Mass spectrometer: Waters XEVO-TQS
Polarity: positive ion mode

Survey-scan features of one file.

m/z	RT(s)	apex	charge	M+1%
358.761	43	2.3e7	-	-
358.953	44	3.0e7	-	-
358.569	44	2.9e7	-	-
358.890	44	2.7e7	-	-
358.697	44	2.7e7	-	-
359.082	44	2.6e7	-	-
357.033	44	2.5e7	-	-
358.633	44	2.5e7	-	-
356.777	44	2.4e7	-	-
358.825	44	2.4e7	-	-
358.441	44	2.4e7	-	-
261.136	46	8.9e7	-	-
261.008	46	8.7e7	-	-
261.072	46	8.7e7	-	-
260.816	46	8.4e7	-	-
260.944	46	8.3e7	-	-
349.031	46	8.2e7	-	-
261.200	46	8.2e7	-	-
261.264	46	8.0e7	-	-
349.223	46	7.8e7	-	-
349.095	46	7.6e7	-	-
349.159	46	7.6e7	-	-
348.967	46	7.2e7	-	-
348.903	46	6.8e7	-	-
349.287	46	6.8e7	-	-
348.775	46	6.5e7	-	-
348.839	46	6.2e7	-	-
349.351	46	6.2e7	-	-
392.945	46	6.0e7	-	-
392.881	46	6.0e7	-	-
393.073	46	5.9e7	-	-
393.201	46	5.8e7	-	-
393.137	46	5.8e7	-	-
348.711	46	5.7e7	-	-
393.329	46	5.7e7	-	-
348.647	46	5.1e7	-	-
349.415	46	4.8e7	-	-
179.190	48	4.8e7	-	-
181.111	48	4.1e7	-	-
180.855	48	3.7e7	-	-
180.983	48	3.6e7	-	-
180.919	48	3.6e7	-	-
181.047	48	3.6e7	-	-
180.727	48	3.2e7	-	-
178.550	48	2.6e7	-	-
179.126	49	4.4e7	-	-
178.934	49	4.3e7	-	-
179.062	49	4.2e7	-	-
178.870	49	4.1e7	-	-
178.806	49	4.1e7	-	-
267.986	49	3.8e7	-	-
179.254	49	3.7e7	-	-
178.742	49	3.5e7	-	-
267.602	49	3.5e7	-	-
180.791	49	3.4e7	-	-
270.098	49	3.4e7	-	-
267.666	49	3.3e7	-	-
269.906	49	3.3e7	-	-
269.714	49	3.1e7	-	-
180.663	49	3.0e7	-	-
180.599	49	2.9e7	-	-
269.586	49	2.9e7	-	-
270.162	49	2.8e7	-	-
179.318	49	2.6e7	-	-
270.226	49	2.4e7	-	-
178.998	50	4.7e7	-	-
181.239	50	3.7e7	-	-
178.678	50	3.5e7	-	-
267.730	50	3.4e7	-	-
269.970	50	3.4e7	-	-
269.778	50	3.3e7	-	-
269.842	50	3.3e7	-	-
270.034	50	3.2e7	-	-
178.614	50	3.2e7	-	-
269.650	50	3.1e7	-	-
267.474	50	2.6e7	-	-
181.303	50	2.4e7	-	-
267.794	51	4.1e7	-	-
267.858	51	3.9e7	-	-
267.922	51	3.7e7	-	-
267.538	51	3.1e7	-	-
269.522	51	2.8e7	-	-
798.767	51	2.4e7	-	-
798.831	53	2.5e7	-	-
798.895	53	2.4e7	-	-
799.855	57	2.4e7	-	-
799.023	57	2.4e7	-	-
458.303	64	1.3e8	-	-
514.185	64	1.3e8	-	-
514.250	64	1.3e8	-	-
514.313	64	1.3e8	-	-
514.377	64	1.3e8	-	-
514.442	64	1.3e8	-	-
514.057	64	1.3e8	-	-
514.634	64	1.3e8	-	-
514.121	64	1.3e8	-	-
514.569	64	1.3e8	-	-
514.506	64	1.3e8	-	-
513.993	64	1.3e8	-	-
457.983	65	1.3e8	-	-
457.919	65	1.3e8	-	-
457.855	65	1.3e8	-	-
515.658	65	1.3e8	-	-
515.594	65	1.3e8	-	-
515.530	65	1.3e8	-	-
515.466	65	1.3e8	-	-
515.402	65	1.3e8	-	-
515.338	65	1.3e8	-	-
458.047	65	1.3e8	-	-
458.111	65	1.3e8	-	-
458.431	65	1.3e8	-	-
458.367	65	1.3e8	-	-
458.239	65	1.3e8	-	-
515.274	65	1.3e8	-	-
458.175	65	1.3e8	-	-
515.146	65	1.3e8	-	-
515.082	65	1.3e8	-	-
515.018	65	1.3e8	-	-
514.954	65	1.3e8	-	-
514.890	65	1.3e8	-	-
514.826	65	1.3e8	-	-
514.762	65	1.3e8	-	-
514.698	65	1.3e8	-	-
458.687	65	1.3e8	-	-
485.956	65	1.3e8	-	-
486.020	65	1.3e8	-	-
486.084	65	1.3e8	-	-
486.212	65	1.3e8	-	-
486.148	65	1.3e8	-	-
486.340	65	1.3e8	-	-
486.276	65	1.3e8	-	-
458.495	65	1.3e8	-	-
513.865	65	1.3e8	-	-
513.929	65	1.3e8	-	-
458.559	65	1.3e8	-	-
486.404	65	1.3e8	-	-
486.468	65	1.3e8	-	-
486.532	65	1.3e8	-	-
458.623	65	1.3e8	-	-
486.661	65	1.3e8	-	-
486.596	65	1.3e8	-	-
513.801	65	1.3e8	-	-
515.722	65	1.3e8	-	-
515.786	65	1.1e8	-	-
487.621	65	1.0e8	-	-
487.749	65	7.1e7	-	-
513.737	65	7.0e7	-	-
515.914	65	5.5e7	-	-
516.042	65	4.8e7	-	-
516.362	65	4.4e7	-	-
516.234	65	4.4e7	-	-
516.426	65	4.0e7	-	-
516.618	65	3.9e7	-	-
516.682	65	3.6e7	-	-
570.579	65	3.2e7	-	-
516.746	65	2.9e7	-	-
488.517	65	2.8e7	-	-
542.094	65	2.8e7	-	-
542.350	65	2.8e7	-	-
488.389	65	2.7e7	-	-
542.030	65	2.6e7	-	-
542.158	65	2.6e7	-	-
570.707	65	2.5e7	-	-
542.222	65	2.5e7	-	-
542.478	65	2.5e7	-	-
542.542	65	2.4e7	-	-
488.645	65	2.4e7	-	-
515.210	66	1.3e8	-	-
457.791	66	1.3e8	-	-
459.391	66	1.3e8	-	-
485.892	66	1.3e8	-	-
459.583	66	1.3e8	-	-
458.751	66	1.3e8	-	-
458.815	66	1.3e8	-	-
459.519	66	1.3e8	-	-
459.455	66	1.3e8	-	-
458.879	66	1.3e8	-	-
458.943	66	1.3e8	-	-
459.007	66	1.3e8	-	-
459.071	66	1.3e8	-	-
459.135	66	1.3e8	-	-
459.199	66	1.3e8	-	-
459.263	66	1.3e8	-	-
459.327	66	1.3e8	-	-
486.724	66	1.3e8	-	-
459.647	66	1.3e8	-	-
486.789	66	1.3e8	-	-
485.828	66	1.3e8	-	-
486.853	66	1.3e8	-	-
487.301	66	1.2e8	-	-
487.237	66	1.2e8	-	-
487.493	66	1.2e8	-	-
487.365	66	1.2e8	-	-
487.429	66	1.2e8	-	-
486.981	66	1.2e8	-	-
487.045	66	1.2e8	-	-
487.173	66	1.2e8	-	-
459.711	66	1.2e8	-	-
487.557	66	1.1e8	-	-
486.917	66	1.1e8	-	-
487.109	66	1.1e8	-	-
457.727	66	1.1e8	-	-
487.685	66	8.7e7	-	-
459.775	66	8.1e7	-	-
515.850	66	7.9e7	-	-
485.764	66	7.5e7	-	-
459.839	66	5.7e7	-	-
487.813	66	5.4e7	-	-
515.978	66	5.1e7	-	-
516.170	66	4.9e7	-	-
459.903	66	4.9e7	-	-
516.298	66	4.6e7	-	-
516.106	66	4.5e7	-	-
460.159	66	4.3e7	-	-
516.554	66	4.2e7	-	-
460.287	66	4.1e7	-	-
459.967	66	4.1e7	-	-
460.031	66	4.1e7	-	-
516.490	66	4.0e7	-	-
460.352	66	3.9e7	-	-
460.223	66	3.9e7	-	-
487.877	66	3.9e7	-	-
460.415	66	3.9e7	-	-
460.095	66	3.8e7	-	-
460.480	66	3.7e7	-	-
570.387	66	3.5e7	-	-
570.259	66	3.5e7	-	-
460.543	66	3.3e7	-	-
570.323	66	3.3e7	-	-
570.515	66	3.3e7	-	-
487.941	66	3.3e7	-	-
488.197	66	3.2e7	-	-
570.131	66	3.1e7	-	-
570.195	66	3.1e7	-	-
570.451	66	3.1e7	-	-
457.663	66	3.0e7	-	-
488.069	66	2.9e7	-	-
488.325	66	2.9e7	-	-
488.133	66	2.9e7	-	-
542.414	66	2.9e7	-	-
570.643	66	2.8e7	-	-
570.067	66	2.7e7	-	-
488.005	66	2.7e7	-	-
542.286	66	2.6e7	-	-
570.003	66	2.6e7	-	-
488.453	66	2.5e7	-	-
488.261	66	2.4e7	-	-
488.581	66	2.4e7	-	-
460.672	66	2.4e7	-	-
402.099	67	2.8e7	-	-
460.608	67	2.8e7	-	-
402.548	67	2.7e7	-	-
402.483	67	2.6e7	-	-
402.227	68	2.8e7	-	-
402.355	68	2.8e7	-	-
402.291	68	2.7e7	-	-
402.163	68	2.7e7	-	-
401.907	68	2.6e7	-	-
402.419	68	2.5e7	-	-
402.035	68	2.4e7	-	-
388.208	69	5.1e7	-	-
388.016	69	4.7e7	-	-
388.592	69	3.8e7	-	-
326.177	69	2.9e7	-	-
388.656	69	2.8e7	-	-
326.369	69	2.7e7	-	-
326.113	69	2.7e7	-	-
326.049	69	2.6e7	-	-
326.305	69	2.6e7	-	-
326.498	69	2.6e7	-	-
326.433	69	2.5e7	-	-
325.985	69	2.5e7	-	-
326.241	69	2.4e7	-	-
388.400	70	4.9e7	-	-
388.272	70	4.8e7	-	-
388.144	70	4.8e7	-	-
388.336	70	4.7e7	-	-
388.080	70	4.7e7	-	-
388.464	70	4.5e7	-	-
388.528	70	4.3e7	-	-
387.952	70	3.9e7	-	-
387.888	70	3.8e7	-	-
387.824	70	3.2e7	-	-
361.706	71	1.3e8	-	-
361.770	71	1.3e8	-	-
359.658	71	1.2e8	-	-
361.834	71	1.2e8	-	-
361.898	71	1.1e8	-	-
362.218	71	1.0e8	-	-
362.026	71	1.0e8	-	-
362.410	71	1.0e8	-	-
362.346	71	1.0e8	-	-
361.962	71	1.0e8	-	-
362.282	71	1.0e8	-	-
362.154	71	1.0e8	-	-
362.090	71	9.9e7	-	-
362.474	71	9.6e7	-	-
362.538	71	8.2e7	-	-
362.602	71	6.4e7	-	-
362.666	71	4.9e7	-	-
359.594	71	3.0e7	-	-
268.306	71	2.5e7	-	-
240.266	72	4.3e7	-	-
240.138	72	4.0e7	-	-
240.202	72	3.9e7	-	-
240.074	72	3.8e7	-	-
240.458	72	3.6e7	-	-
239.946	72	3.3e7	-	-
362.730	72	3.1e7	-	-
333.731	73	1.3e8	-	-
333.795	73	1.3e8	-	-
334.179	73	1.3e8	-	-
334.307	73	1.3e8	-	-
334.115	73	1.3e8	-	-
333.859	73	1.3e8	-	-
334.243	73	1.3e8	-	-
334.371	73	1.2e8	-	-
334.435	73	1.2e8	-	-
334.051	73	1.2e8	-	-
333.987	73	1.1e8	-	-
333.923	73	1.1e8	-	-
334.499	73	1.1e8	-	-
334.564	73	9.3e7	-	-
334.628	73	6.3e7	-	-
334.692	73	4.3e7	-	-
240.010	73	3.8e7	-	-
240.330	73	3.8e7	-	-
240.394	73	3.7e7	-	-
239.882	73	3.0e7	-	-
240.522	73	2.6e7	-	-
304.668	74	1.0e8	-	-
305.372	74	8.1e7	-	-
239.818	74	2.6e7	-	-
304.604	75	1.3e8	-	-
305.052	75	8.5e7	-	-
305.116	75	8.3e7	-	-
304.988	75	8.2e7	-	-
305.244	75	8.2e7	-	-
305.308	75	8.1e7	-	-
305.180	75	8.1e7	-	-
304.924	75	7.8e7	-	-
304.796	75	7.6e7	-	-
304.860	75	7.5e7	-	-
304.732	75	7.4e7	-	-
305.500	75	6.7e7	-	-
305.564	75	5.2e7	-	-
303.644	75	3.8e7	-	-
305.628	75	3.3e7	-	-
303.772	76	1.3e8	-	-
303.708	76	1.1e8	-	-
305.436	76	7.2e7	-	-
458.623	77	1.3e8	-	-
457.983	78	1.3e8	-	-
514.634	80	1.3e8	-	-
331.619	83	1.1e8	-	-
513.993	84	1.3e8	-	-
457.983	88	1.3e8	-	-
457.919	88	1.3e8	-	-
514.634	89	1.3e8	-	-
513.993	90	1.3e8	-	-
457.983	95	1.3e8	-	-
457.983	101	1.3e8	-	-
514.569	101	1.3e8	-	-
610.265	103	2.5e7	-	-
457.983	105	1.3e8	-	-
513.993	105	1.3e8	-	-
458.623	105	1.3e8	-	-
514.057	109	1.3e8	-	-
458.047	114	1.3e8	-	-
514.569	115	1.3e8	-	-
458.175	116	1.3e8	-	-
514.057	117	1.3e8	-	-
458.047	121	1.3e8	-	-
458.559	121	1.3e8	-	-
514.569	124	1.3e8	-	-
458.047	125	1.3e8	-	-
514.121	127	1.3e8	-	-
514.506	128	1.3e8	-	-
458.047	130	1.3e8	-	-
458.495	130	1.3e8	-	-
514.569	132	1.3e8	-	-
458.111	134	1.3e8	-	-
458.495	137	1.3e8	-	-
458.239	138	1.3e8	-	-
514.377	138	1.3e8	-	-
514.506	140	1.3e8	-	-
514.313	140	1.3e8	-	-
514.569	140	1.3e8	-	-
458.175	141	1.3e8	-	-
514.121	144	1.3e8	-	-
458.239	146	1.3e8	-	-
458.175	149	1.3e8	-	-
458.303	150	1.3e8	-	-
514.313	151	1.3e8	-	-
458.239	152	1.3e8	-	-
514.506	152	1.3e8	-	-
458.175	153	1.3e8	-	-
458.431	153	1.3e8	-	-
514.442	153	1.3e8	-	-
458.367	155	1.3e8	-	-
